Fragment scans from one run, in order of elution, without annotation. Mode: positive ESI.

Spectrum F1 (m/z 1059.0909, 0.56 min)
#mz, RA
85.007, 8
93.073, 7
106.974, 7
112.892, 6
121.065, 51
122.068, 12
138.091, 100
139.098, 10
204.056, 5
220.036, 6
257.994, 6
533.913, 7
546.507, 7
776.552, 7
922.003, 28
923.008, 31
924.012, 7
924.066, 7

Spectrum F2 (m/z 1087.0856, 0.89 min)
#mz, RA
120.082, 4
165.097, 5
166.085, 16
176.102, 6
409.742, 6
922.011, 100
923.010, 35
923.164, 4
924.020, 4
991.401, 6
996.464, 6

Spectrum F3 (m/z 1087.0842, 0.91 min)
#mz, RA
120.079, 7
166.086, 25
168.040, 4
800.571, 5
922.007, 100
923.006, 21
924.018, 7
926.643, 5

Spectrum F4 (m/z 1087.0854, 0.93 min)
#mz, RA
120.080, 15
166.087, 23
189.071, 5
204.044, 4
583.129, 5
742.138, 6
797.784, 6
922.010, 100
923.009, 15
924.180, 5

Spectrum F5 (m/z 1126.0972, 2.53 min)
#mz, RA
144.081, 8
146.062, 12
147.062, 8
172.922, 8
188.071, 57
189.074, 31
190.073, 9
204.011, 8
205.097, 100
206.101, 9
208.106, 9
243.053, 8
265.032, 11
293.210, 7
800.115, 9
866.628, 8
922.005, 25
923.012, 9

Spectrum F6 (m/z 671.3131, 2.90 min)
#mz, RA
126.058, 13
138.054, 26
186.075, 31
199.101, 14
204.086, 100
217.116, 22
243.143, 13
267.134, 17
359.181, 13
415.222, 30
513.231, 14
524.164, 14
535.199, 14
546.279, 13
548.209, 14
574.721, 19
585.219, 15
668.240, 13

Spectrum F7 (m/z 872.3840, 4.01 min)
#mz, RA
213.160, 10
514.362, 13
603.083, 15
758.094, 10
768.110, 13
779.784, 10
808.068, 10
843.382, 12
843.627, 12
844.152, 10
859.841, 10
861.613, 14
861.853, 10
862.314, 10
870.377, 12
870.644, 10
870.867, 17
872.381, 100

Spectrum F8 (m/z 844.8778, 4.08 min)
#mz, RA
463.065, 11
504.040, 10
684.336, 10
700.278, 9
745.026, 10
760.340, 9
775.754, 11
811.332, 10
834.018, 8
839.141, 8
839.636, 9
840.143, 9
842.386, 8
842.893, 9
842.947, 8
843.122, 41
843.373, 100
844.886, 11

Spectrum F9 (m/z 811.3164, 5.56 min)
#mz, RA
194.070, 8
195.085, 8
311.019, 8
380.220, 8
402.738, 11
409.155, 13
410.167, 14
424.888, 8
425.137, 100
426.141, 22
427.132, 9
440.880, 7
486.010, 8
506.243, 8
549.098, 10
628.047, 8
717.000, 7
752.936, 9

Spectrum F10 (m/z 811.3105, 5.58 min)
#mz, RA
100.855, 8
218.928, 7
231.065, 7
330.975, 7
371.204, 8
380.891, 7
425.136, 100
426.136, 18
427.144, 17
460.912, 10
466.060, 8
473.142, 8
510.353, 7
581.905, 9
610.850, 7
618.059, 7
690.957, 7
716.824, 7

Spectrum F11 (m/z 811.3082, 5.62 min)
#mz, RA
118.088, 6
129.099, 4
157.933, 4
172.084, 4
184.075, 9
263.050, 4
270.233, 4
286.173, 4
409.164, 6
423.238, 4
424.040, 5
425.138, 100
426.137, 23
427.137, 11
503.033, 5
505.010, 4
531.036, 4
680.463, 5

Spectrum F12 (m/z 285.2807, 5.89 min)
#mz, RA
88.072, 24
97.992, 73
106.091, 100
106.108, 67
116.059, 47
125.099, 31
145.056, 50
172.906, 75
188.069, 63
226.250, 38
239.115, 39
243.093, 39
268.269, 46
269.107, 33
270.278, 77
271.142, 23

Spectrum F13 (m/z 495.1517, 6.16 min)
#mz, RA
102.050, 8
125.001, 18
126.052, 11
136.993, 9
149.135, 11
159.084, 8
184.076, 37
193.060, 9
199.000, 8
234.824, 8
282.880, 9
282.923, 11
304.120, 8
349.111, 9
376.974, 8
418.296, 11
437.194, 100
438.194, 21

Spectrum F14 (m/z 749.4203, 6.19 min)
#mz, RA
119.086, 10
124.997, 12
184.072, 20
335.219, 10
337.234, 14
387.338, 11
388.289, 10
423.172, 11
437.195, 100
438.194, 31
439.266, 10
485.826, 9
486.246, 10
515.282, 10
548.092, 10
605.561, 10
606.552, 9
673.996, 10

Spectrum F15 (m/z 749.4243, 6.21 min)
#mz, RA
51.986, 9
119.085, 14
171.118, 11
177.053, 9
184.075, 16
228.180, 11
282.008, 10
328.031, 9
337.234, 17
415.200, 9
437.194, 100
437.918, 9
438.198, 17
439.197, 10
529.941, 9
586.296, 9
605.539, 11
746.372, 9

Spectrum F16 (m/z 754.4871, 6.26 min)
#mz, RA
72.977, 7
125.079, 9
184.075, 25
197.131, 8
262.074, 10
278.909, 10
374.182, 7
406.216, 8
422.854, 7
437.193, 100
437.238, 9
438.195, 13
438.253, 9
553.092, 8
617.569, 8
668.969, 9
683.089, 8
750.418, 7

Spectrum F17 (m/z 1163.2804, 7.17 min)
#mz, RA
197.053, 7
237.194, 6
242.284, 100
243.289, 26
244.293, 9
358.149, 7
391.241, 8
397.299, 6
467.211, 6
528.076, 10
643.100, 7
839.180, 6
865.153, 7
865.475, 6
922.018, 22
941.154, 6
957.778, 8
1125.852, 7

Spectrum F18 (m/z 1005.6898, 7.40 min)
#mz, RA
104.106, 14
184.072, 9
482.324, 4
524.371, 100
524.486, 3
525.374, 36
525.459, 5
526.284, 10
526.379, 6
527.300, 3
527.374, 5
546.350, 9

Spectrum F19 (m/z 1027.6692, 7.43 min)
#mz, RA
104.104, 14
259.169, 10
439.879, 10
446.281, 10
487.272, 16
489.350, 11
524.370, 14
526.287, 12
546.350, 100
546.471, 12
547.355, 39
548.357, 25
586.585, 11
725.571, 16
790.411, 12
808.577, 10
856.533, 10
911.540, 10

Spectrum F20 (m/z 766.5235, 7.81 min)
#mz, RA
155.105, 20
164.006, 25
184.072, 100
185.075, 35
239.237, 19
341.302, 33
467.376, 31
507.406, 38
508.410, 25
509.407, 23
585.555, 19
589.483, 54
590.485, 29
607.493, 27
625.513, 24
627.542, 27
628.543, 20
707.493, 19

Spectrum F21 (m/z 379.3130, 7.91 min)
#mz, RA
82.947, 13
121.063, 12
144.076, 12
149.106, 18
163.113, 13
171.118, 11
183.083, 24
195.093, 18
196.102, 26
250.085, 14
252.051, 13
259.169, 16
262.087, 13
294.327, 13
311.293, 13
359.360, 16
360.345, 11
379.313, 100

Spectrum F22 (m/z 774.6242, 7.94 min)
#mz, RA
156.037, 9
157.124, 7
175.132, 8
184.073, 100
339.284, 10
340.287, 7
361.755, 7
574.553, 7
592.553, 7
661.607, 8
736.030, 7
755.682, 7
757.552, 7
758.581, 9
759.580, 11
770.558, 10
772.562, 12
772.623, 10

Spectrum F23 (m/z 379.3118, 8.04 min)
#mz, RA
94.069, 8
124.997, 7
128.114, 7
135.069, 7
169.072, 6
182.088, 33
183.085, 6
184.083, 7
195.090, 14
195.124, 6
210.078, 8
238.138, 8
254.147, 7
264.268, 8
309.139, 6
343.219, 6
359.336, 7
379.311, 100

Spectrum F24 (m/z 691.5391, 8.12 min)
#mz, RA
109.058, 11
111.115, 13
175.114, 11
184.073, 100
198.131, 16
238.113, 12
264.266, 13
274.899, 11
284.266, 11
326.312, 12
347.212, 11
381.298, 13
514.907, 12
550.249, 12
550.522, 34
551.521, 15
551.616, 12
552.533, 31

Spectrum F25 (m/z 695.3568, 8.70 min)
#mz, RA
111.075, 15
122.107, 13
129.047, 14
184.074, 35
186.073, 16
277.208, 13
280.315, 12
341.329, 14
364.300, 14
422.302, 15
550.521, 37
550.592, 14
551.518, 14
552.534, 100
553.535, 25
554.547, 15
581.249, 16
659.285, 15

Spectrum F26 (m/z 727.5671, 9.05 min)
#mz, RA
86.100, 21
146.980, 24
184.073, 100
339.293, 50
364.259, 16
521.514, 17
542.489, 42
544.518, 15
544.526, 22
545.459, 15
545.515, 16
585.491, 18
589.548, 17
666.482, 18
667.490, 21
685.436, 22
686.441, 16
725.552, 15

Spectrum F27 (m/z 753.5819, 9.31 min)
#mz, RA
146.982, 73
147.113, 10
151.108, 27
184.073, 100
361.271, 13
362.262, 12
389.308, 15
430.231, 10
441.244, 14
551.505, 21
573.486, 35
574.492, 14
613.535, 10
682.476, 12
694.543, 28
695.510, 12
697.481, 32
698.474, 15

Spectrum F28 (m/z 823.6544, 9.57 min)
#mz, RA
133.082, 4
166.087, 5
183.143, 4
184.073, 45
185.073, 8
227.142, 8
319.106, 4
423.325, 100
424.330, 50
425.326, 10
441.333, 17
442.342, 11
464.346, 6
565.536, 6
566.547, 5
753.588, 5
757.581, 6
765.510, 4

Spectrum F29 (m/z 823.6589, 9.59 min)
#mz, RA
164.025, 7
173.097, 6
184.074, 48
185.080, 6
264.270, 8
423.324, 100
424.328, 34
425.330, 5
441.334, 24
442.339, 12
464.359, 8
641.516, 5
763.514, 5
819.604, 6
819.735, 5
820.652, 5
821.568, 7
823.652, 5

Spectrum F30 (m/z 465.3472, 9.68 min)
#mz, RA
129.998, 11
134.089, 12
145.054, 11
166.208, 13
182.090, 11
182.904, 11
237.157, 13
266.277, 12
277.142, 12
326.306, 24
359.336, 11
377.294, 100
378.302, 34
395.332, 12
405.288, 76
406.295, 15
423.301, 21
424.308, 19

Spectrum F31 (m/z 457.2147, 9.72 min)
#mz, RA
97.060, 7
136.066, 8
140.051, 9
142.063, 18
145.049, 8
146.059, 8
170.066, 7
182.087, 7
196.092, 8
218.117, 7
219.084, 13
220.097, 7
221.104, 7
246.102, 100
247.108, 16
248.117, 8
276.133, 7
404.219, 8

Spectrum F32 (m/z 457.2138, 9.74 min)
#mz, RA
142.063, 8
146.061, 8
158.060, 8
169.157, 10
182.084, 10
185.889, 8
199.137, 8
211.064, 8
219.091, 11
220.103, 7
246.101, 100
247.108, 17
248.114, 9
281.244, 7
302.149, 10
350.140, 9
365.682, 7
380.289, 7

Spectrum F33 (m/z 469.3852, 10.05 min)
#mz, RA
87.041, 9
89.059, 12
111.073, 11
120.077, 13
122.096, 10
130.159, 9
150.113, 12
166.082, 17
279.068, 8
285.121, 9
308.336, 8
312.293, 8
354.328, 12
368.024, 9
382.321, 8
442.288, 11
444.092, 10
469.388, 100

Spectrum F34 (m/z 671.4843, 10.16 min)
#mz, RA
87.043, 9
125.168, 9
133.105, 9
153.126, 10
157.104, 10
158.123, 9
163.042, 14
163.146, 9
233.228, 9
253.245, 9
300.301, 9
333.205, 9
337.271, 11
339.309, 9
375.247, 11
391.244, 9
615.483, 10
671.483, 100

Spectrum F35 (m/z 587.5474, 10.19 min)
#mz, RA
120.079, 13
133.103, 25
148.086, 14
173.141, 11
177.114, 15
239.142, 10
309.318, 9
351.153, 10
365.116, 9
365.227, 9
383.335, 9
468.966, 10
519.283, 10
526.383, 13
543.369, 10
584.628, 10
585.281, 9
587.543, 100

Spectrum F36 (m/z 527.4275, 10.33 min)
#mz, RA
105.068, 10
132.109, 7
154.124, 8
227.160, 8
237.117, 7
253.144, 8
259.096, 7
368.249, 9
383.334, 9
403.384, 7
417.430, 8
443.744, 10
476.525, 9
495.406, 7
509.356, 7
525.297, 9
525.393, 8
527.426, 100

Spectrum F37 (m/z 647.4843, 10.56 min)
#mz, RA
109.100, 7
133.103, 7
149.065, 8
219.122, 8
221.139, 7
243.149, 7
262.252, 20
313.277, 8
335.215, 14
336.217, 11
337.232, 7
353.257, 7
392.244, 11
516.307, 8
606.377, 7
645.475, 11
645.594, 7
647.482, 100

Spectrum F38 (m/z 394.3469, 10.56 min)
#mz, RA
109.102, 8
115.070, 9
134.096, 37
134.124, 8
135.102, 9
137.137, 8
163.151, 10
166.143, 7
177.114, 8
184.070, 14
214.102, 7
252.180, 9
307.189, 7
323.264, 7
323.303, 8
350.274, 7
392.278, 8
394.348, 100

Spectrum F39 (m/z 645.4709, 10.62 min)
#mz, RA
95.086, 12
107.083, 10
133.085, 11
133.108, 11
161.121, 11
177.116, 13
294.211, 10
313.277, 11
333.207, 10
335.218, 10
336.222, 10
370.281, 11
463.172, 10
508.453, 16
579.898, 10
642.473, 13
643.516, 13
645.474, 100

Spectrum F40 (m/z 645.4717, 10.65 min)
#mz, RA
87.040, 16
109.100, 17
149.136, 17
250.283, 15
253.270, 19
264.274, 17
313.268, 50
314.276, 29
333.206, 24
334.184, 17
337.239, 16
348.402, 17
351.254, 16
428.024, 16
482.777, 16
564.936, 16
643.534, 18
645.469, 100

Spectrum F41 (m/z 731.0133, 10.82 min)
#mz, RA
101.092, 13
117.087, 20
157.124, 26
184.073, 100
185.075, 17
215.165, 14
235.164, 13
236.163, 24
253.182, 12
264.193, 13
273.208, 27
282.298, 12
295.197, 12
337.271, 22
340.297, 12
391.300, 12
575.499, 15
587.525, 13

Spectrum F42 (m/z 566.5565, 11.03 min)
#mz, RA
85.099, 10
176.144, 10
200.115, 11
236.234, 12
239.026, 10
252.268, 23
264.269, 90
265.272, 29
269.237, 10
282.280, 100
283.289, 18
299.305, 18
301.326, 10
308.287, 13
310.313, 35
327.334, 21
338.343, 10
564.539, 12

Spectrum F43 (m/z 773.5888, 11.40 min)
#mz, RA
117.087, 14
120.970, 24
125.002, 16
146.981, 14
149.097, 16
176.992, 14
177.125, 17
184.074, 100
185.073, 15
197.075, 15
367.731, 15
572.588, 16
603.557, 15
610.414, 15
628.535, 25
638.543, 15
732.511, 16
771.606, 31

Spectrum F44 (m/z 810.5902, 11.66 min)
#mz, RA
95.088, 13
131.090, 16
134.026, 14
146.980, 19
184.073, 100
185.073, 22
261.218, 15
319.297, 13
453.346, 15
534.325, 13
603.533, 17
625.505, 29
626.513, 18
627.529, 17
749.515, 14
807.569, 13
808.588, 22
810.601, 28

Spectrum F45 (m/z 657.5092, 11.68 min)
#mz, RA
133.090, 17
158.969, 15
163.073, 17
177.124, 12
186.128, 17
194.026, 15
221.136, 13
225.226, 16
245.227, 16
249.162, 15
308.270, 13
319.219, 32
322.349, 13
598.425, 15
601.513, 15
602.515, 22
655.612, 13
657.505, 100

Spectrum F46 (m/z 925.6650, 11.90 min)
#mz, RA
84.084, 8
87.044, 8
101.094, 8
175.130, 8
200.128, 11
203.126, 7
204.136, 7
229.138, 7
229.174, 8
261.170, 7
675.100, 8
749.595, 7
921.754, 7
922.009, 100
922.759, 10
923.013, 27
923.691, 14
924.019, 15

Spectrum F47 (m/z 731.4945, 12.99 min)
#mz, RA
135.115, 5
179.181, 5
184.071, 24
203.127, 5
215.156, 5
309.283, 5
495.266, 6
564.611, 6
607.393, 6
685.444, 5
686.439, 86
686.565, 6
687.444, 100
688.441, 32
689.459, 6
728.478, 9
728.649, 7
729.977, 5

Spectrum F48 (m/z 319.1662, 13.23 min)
#mz, RA
113.942, 14
139.881, 14
189.098, 12
199.137, 12
200.114, 12
201.119, 14
212.105, 16
213.112, 41
215.088, 11
223.097, 12
237.112, 20
238.110, 17
249.099, 13
263.123, 12
278.134, 28
280.134, 12
302.244, 14
319.168, 100

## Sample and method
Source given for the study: Homo sapiens
Acquired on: maXis
Preparation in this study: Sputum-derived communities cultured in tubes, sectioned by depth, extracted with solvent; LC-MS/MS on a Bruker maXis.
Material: sputum culture section
Treatment: tobramycin
Project: 3D WinCF Tubes
